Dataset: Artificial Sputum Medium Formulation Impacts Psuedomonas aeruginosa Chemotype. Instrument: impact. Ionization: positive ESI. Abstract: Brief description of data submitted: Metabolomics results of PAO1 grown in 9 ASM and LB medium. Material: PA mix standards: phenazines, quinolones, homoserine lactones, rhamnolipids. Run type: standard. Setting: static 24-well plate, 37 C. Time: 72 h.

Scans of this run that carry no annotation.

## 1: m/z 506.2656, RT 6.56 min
**> 30 %** 251.080
**10–30 %** 252.086 352.128 380.243
**≤ 10 %** 210.079 225.103 353.135 379.239 405.219 506.267

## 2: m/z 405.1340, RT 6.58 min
**> 30 %** 209.070
**10–30 %** 197.071 210.074
**≤ 10 %** 387.125 405.135

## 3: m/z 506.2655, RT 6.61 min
**> 30 %** 251.081 352.128
**10–30 %** 252.086
**≤ 10 %** 225.102 253.090 353.133 379.240 380.243 405.214 406.219

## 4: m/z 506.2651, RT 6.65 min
**> 30 %** 251.081
**10–30 %** 252.086 352.128 379.239 380.245
**≤ 10 %** 225.102 253.092 353.135 405.178 406.218

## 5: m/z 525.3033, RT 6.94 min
**> 30 %** 379.245 525.303
**10–30 %** 169.046 183.100 209.118 211.132 329.159 357.190
**≤ 10 %** 127.072 139.084 158.042 184.070 187.033 187.094 193.052 211.087 239.085 250.024 253.107 273.072 286.102 320.183 339.179 355.179 380.252 381.252 453.441 523.305

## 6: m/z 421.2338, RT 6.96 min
**> 30 %** 146.982 221.056 321.144 421.234
**10–30 %** 141.090 322.150
**≤ 10 %** 132.080 194.079 203.046 204.152 210.079 212.076 213.081 245.985 248.019 250.021 262.174 267.163 279.123 317.150 323.158 333.208 334.989 343.109 346.764 360.147 360.252 401.311

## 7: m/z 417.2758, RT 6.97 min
**> 30 %** 102.056 260.165
**10–30 %** 210.082 261.171
**≤ 10 %** 98.978 119.088 127.114 151.048 157.078 159.075 162.152 198.179 227.138 253.208 254.901 266.037 273.120 298.045 298.162 311.297 313.175 321.149 337.183 353.246 363.414 391.098

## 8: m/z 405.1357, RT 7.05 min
**> 30 %** 209.070 405.134
**10–30 %** 197.072 210.074 387.124
**≤ 10 %** 174.993 198.073 211.080 287.083 288.090 388.125

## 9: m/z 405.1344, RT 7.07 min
**> 30 %** 209.071 405.135
**10–30 %** 197.070 387.125
**≤ 10 %** 210.076 287.084 360.138 388.131

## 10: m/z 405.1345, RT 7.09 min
**> 30 %** 209.071 405.135
**10–30 %** 197.070 210.074 287.082 387.123 388.130
**≤ 10 %** 181.077

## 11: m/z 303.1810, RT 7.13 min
**> 30 %** 121.014 137.009
**10–30 %** 122.012 153.005 175.062 203.093
**≤ 10 %** 93.070 119.005 119.996 146.059 184.082 204.094 225.194 286.182

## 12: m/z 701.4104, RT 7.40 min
**> 30 %** 701.408
**10–30 %** 184.073 315.104 409.292 555.352
**≤ 10 %** 125.000 169.046 185.038 196.112 211.129 212.139 217.214 239.162 267.124 282.145 316.109 333.118 333.178 334.124 357.190 385.219 410.298 411.300 503.246 505.250 531.281 556.352 699.040

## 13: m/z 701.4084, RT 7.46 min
**> 30 %** 701.408
**10–30 %** 315.104 409.293 503.245
**≤ 10 %** 169.044 184.072 185.076 211.131 239.165 316.109 333.115 357.190 410.299 504.250 531.276 555.351 556.356

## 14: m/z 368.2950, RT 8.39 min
**> 30 %** 270.185 368.296
**10–30 %** 142.951 200.110 256.169
**≤ 10 %** 104.993 107.968 145.994 172.075 174.093 198.916 203.150 216.109 271.190 279.233 291.154 310.314

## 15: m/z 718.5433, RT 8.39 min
**> 30 %** 577.521 578.524
**10–30 %** 184.073 575.504
**≤ 10 %** 95.085 109.100 135.119 265.255 576.505 579.531

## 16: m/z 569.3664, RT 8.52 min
**> 30 %** 569.367
**10–30 %** 211.128 260.169 357.183
**≤ 10 %** 109.102 132.103 172.914 182.988 212.139 214.046 239.160 240.230 249.965 254.042 301.221 313.168 346.085 371.163 423.267 430.135 530.880 548.908 567.318

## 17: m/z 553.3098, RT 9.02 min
**> 30 %** 307.109 363.172 419.234 551.633
**10–30 %** 251.048 364.176 420.239 475.301 550.631
**≤ 10 %** 123.115 144.988 149.065 210.081 231.065 252.053 260.168 298.343 325.746 327.253 337.207 361.157 363.302 365.181 383.188 425.210 474.274 491.495 493.514

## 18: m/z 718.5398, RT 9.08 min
**> 30 %** 575.503 577.519 578.525
**10–30 %** 184.072 576.512 579.534
**≤ 10 %** 69.071 85.103 109.105 121.102 247.244 254.044 308.293

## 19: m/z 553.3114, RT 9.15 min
**> 30 %** 307.109 363.172 364.173 419.232 551.632
**10–30 %** 153.050 215.101 251.046 260.161 308.114 365.174 475.302 550.629
**≤ 10 %** 147.063 147.088 180.107 184.101 203.103 210.084 252.051 278.089 293.137 296.334 305.141 311.298 321.173 420.242 551.452

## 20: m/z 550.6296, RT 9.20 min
**> 30 %** 550.629
**10–30 %** 363.171
**≤ 10 %** 95.089 123.043 139.054 148.094 153.121 225.071 235.093 251.051 271.116 299.121 307.110 308.114 312.328 313.311 339.148 342.189 345.281 349.986 364.173 419.231 432.382 469.353 473.277 475.297 512.299 548.389

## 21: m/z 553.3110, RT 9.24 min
**> 30 %** 363.172 419.234 551.631
**10–30 %** 251.048 307.113 364.176 420.242 475.298 511.296 512.297 550.632
**≤ 10 %** 148.102 152.040 158.089 181.085 187.145 237.104 254.040 269.047 298.201 307.149 314.091 325.125 328.850 421.244 477.286 478.369 493.504

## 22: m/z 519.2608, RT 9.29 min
**> 30 %** 260.164 519.260
**10–30 %** 261.167 463.299
**≤ 10 %** 69.072 82.947 111.084 128.068 139.074 142.970 153.054 153.124 159.062 261.146 262.168 277.058 287.265 289.174 309.130 327.013 362.198 381.297 419.229

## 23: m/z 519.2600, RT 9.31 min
**> 30 %** 260.165 519.259
**≤ 10 %** 102.055 133.084 159.068 160.071 232.068 242.073 251.049 261.164 287.262 313.157 368.200 371.254 377.019 425.252 435.267 476.154 479.273 480.285 517.375

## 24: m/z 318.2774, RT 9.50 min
**> 30 %** 262.215
**10–30 %** 176.107 263.219 318.279
**≤ 10 %** 178.121

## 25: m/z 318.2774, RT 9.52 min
**> 30 %** 262.215
**10–30 %** 176.106 177.112 263.221 318.278
**≤ 10 %** 136.073

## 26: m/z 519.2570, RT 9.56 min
**> 30 %** 260.163 519.259
**≤ 10 %** 81.028 135.006 167.068 199.170 210.925 228.015 234.072 259.167 261.164 264.161 289.178 308.115 363.176 379.200 381.291 381.334 405.294 460.011 464.279 517.360

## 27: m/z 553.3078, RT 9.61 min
**> 30 %** 307.109 363.170 419.233 551.630
**10–30 %** 251.044 364.175 475.292 550.619
**≤ 10 %** 153.124 161.094 181.084 200.238 210.075 237.100 250.149 268.294 295.271 308.113 361.157 365.055 395.213 420.235 421.238 476.294 510.284 532.370 551.355 551.541

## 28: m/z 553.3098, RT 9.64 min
**> 30 %** 307.106 363.172 419.233 551.632
**10–30 %** 251.046 308.114 364.173 475.299 550.625 551.378
**≤ 10 %** 79.022 143.117 189.168 228.085 237.144 260.163 304.965 309.116 311.149 311.296 382.169 415.267 420.241 476.296 495.207 503.270 550.692 551.342

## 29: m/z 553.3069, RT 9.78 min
**> 30 %** 363.171 551.632 553.305
**10–30 %** 298.343 307.109 308.115 364.176 419.232 475.296 550.629
**≤ 10 %** 99.080 137.059 138.101 151.068 155.146 239.124 259.168 387.208 418.217 420.243 421.236 476.301 551.472

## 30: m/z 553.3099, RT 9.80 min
**> 30 %** 307.108 363.174 551.634 553.308
**10–30 %** 251.046 364.176 419.233 550.629
**≤ 10 %** 69.048 104.993 143.072 200.865 274.184 296.263 308.116 309.127 365.179 382.187 420.194 420.243 475.299 511.291 551.364 551.403

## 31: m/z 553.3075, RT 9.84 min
**> 30 %** 307.109 363.171 419.237 551.631 553.305
**10–30 %** 251.046 364.170 476.301 550.631
**≤ 10 %** 79.019 122.034 137.063 152.032 194.120 211.059 232.064 233.148 273.202 297.343 308.112 413.269 418.265 421.230 475.296 477.240 519.012 551.352 551.404

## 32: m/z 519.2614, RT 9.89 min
**> 30 %** 519.263
**10–30 %** 260.161
**≤ 10 %** 123.120 125.070 140.972 142.940 197.077 209.125 235.131 251.047 258.155 261.172 281.133 284.822 317.162 326.116 329.199 363.173 397.289 513.340

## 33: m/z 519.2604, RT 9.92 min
**> 30 %** 519.258
**≤ 10 %** 97.106 107.084 127.112 143.083 152.045 162.949 166.059 182.084 193.079 199.170 240.190 260.167 261.142 261.161 313.240 317.128 345.110 347.180 349.240 363.167 367.197 402.251 415.208 476.308 501.438 517.372 517.428

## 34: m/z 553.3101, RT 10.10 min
**> 30 %** 307.110 363.171 419.235
**10–30 %** 251.046 364.175 475.296 551.631
**≤ 10 %** 308.111 420.238 550.629 551.352 553.313

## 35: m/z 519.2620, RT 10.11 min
**> 30 %** 519.261
**≤ 10 %** 111.116 128.103 133.100 192.146 197.072 202.034 208.101 210.083 215.064 221.153 260.168 278.184 279.154 283.111 283.261 308.109 363.175 364.179 404.941 415.251 419.228 420.239 502.324 513.914 517.233 517.360 517.503

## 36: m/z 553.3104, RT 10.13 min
**> 30 %** 307.110 363.171 419.235
**10–30 %** 251.046 364.174 551.633
**≤ 10 %** 308.111 420.236 475.295

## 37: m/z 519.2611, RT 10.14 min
**> 30 %** 519.261
**≤ 10 %** 95.083 97.103 106.073 135.113 169.084 174.962 232.058 243.086 249.151 253.099 260.166 261.167 307.114 308.104 329.190 337.135 363.146 363.171 364.172 365.189 383.207 420.244 425.233 475.294 517.031 517.258 517.373

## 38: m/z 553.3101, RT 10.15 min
**> 30 %** 307.109 363.171
**10–30 %** 251.044 364.176 419.233 420.237 551.630
**≤ 10 %** 252.049 308.114 475.296

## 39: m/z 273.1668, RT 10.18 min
**> 30 %** 273.166
**10–30 %** 232.062
**≤ 10 %** 120.091 146.061 162.037 162.057 192.103 234.058 237.159

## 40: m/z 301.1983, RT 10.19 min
**> 30 %** 301.200
**10–30 %** 255.149
**≤ 10 %** 69.072 91.055 144.047 146.057 165.128 175.060 176.071 260.168

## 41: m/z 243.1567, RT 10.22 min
**> 30 %** 159.068
**10–30 %** 118.088 120.084 158.060 159.043 165.093 169.084 173.076 200.029 243.155
**≤ 10 %** 155.050 187.089

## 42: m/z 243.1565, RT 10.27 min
**> 30 %** 159.068
**10–30 %** 160.073 172.076 173.084 243.160
**≤ 10 %** 147.120 215.090

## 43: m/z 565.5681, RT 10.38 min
**> 30 %** 282.278 299.305 310.310 311.317 327.335
**10–30 %** 281.296 283.280 309.329 328.336 565.561
**≤ 10 %** 191.070 201.162 205.084 227.204 232.062 284.288 312.890 314.918 361.123 363.155 375.169 377.182 433.259 516.290

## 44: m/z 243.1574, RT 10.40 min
**> 30 %** 159.070 172.077 173.085 243.157
**10–30 %** 96.080 98.986 160.073 186.095 187.085 201.064

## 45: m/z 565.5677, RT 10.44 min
**> 30 %** 282.279 299.303 310.310 327.336
**10–30 %** 281.296 283.284 300.304 301.312 309.325 311.315 565.573
**≤ 10 %** 87.055 119.085 123.045 260.166 284.290 308.163 322.168 328.342 351.177 375.175 409.165 411.395 521.994 563.379

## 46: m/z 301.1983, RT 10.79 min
**> 30 %** 301.200
**≤ 10 %** 92.049 143.091 147.117 150.087 244.185

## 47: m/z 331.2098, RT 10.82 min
**> 30 %** 331.208
**≤ 10 %** 97.068 113.061 119.084 161.062 275.110 329.233

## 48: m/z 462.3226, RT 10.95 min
**> 30 %** 251.080 363.207 364.209
**10–30 %** 350.197 351.205 462.323
**≤ 10 %** 239.081 252.087 264.089 334.177 352.207 365.213

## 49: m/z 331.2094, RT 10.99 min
**> 30 %** 331.209
**≤ 10 %** 91.054 111.083 123.080 139.076 173.082 193.088 214.088 215.142 329.193

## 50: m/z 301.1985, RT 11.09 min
**> 30 %** 301.199
**≤ 10 %** 115.055 212.206 257.143 284.113

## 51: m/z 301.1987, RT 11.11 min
**> 30 %** 301.199
**≤ 10 %** 113.132 117.072 160.120 195.141 201.073 282.271 284.293
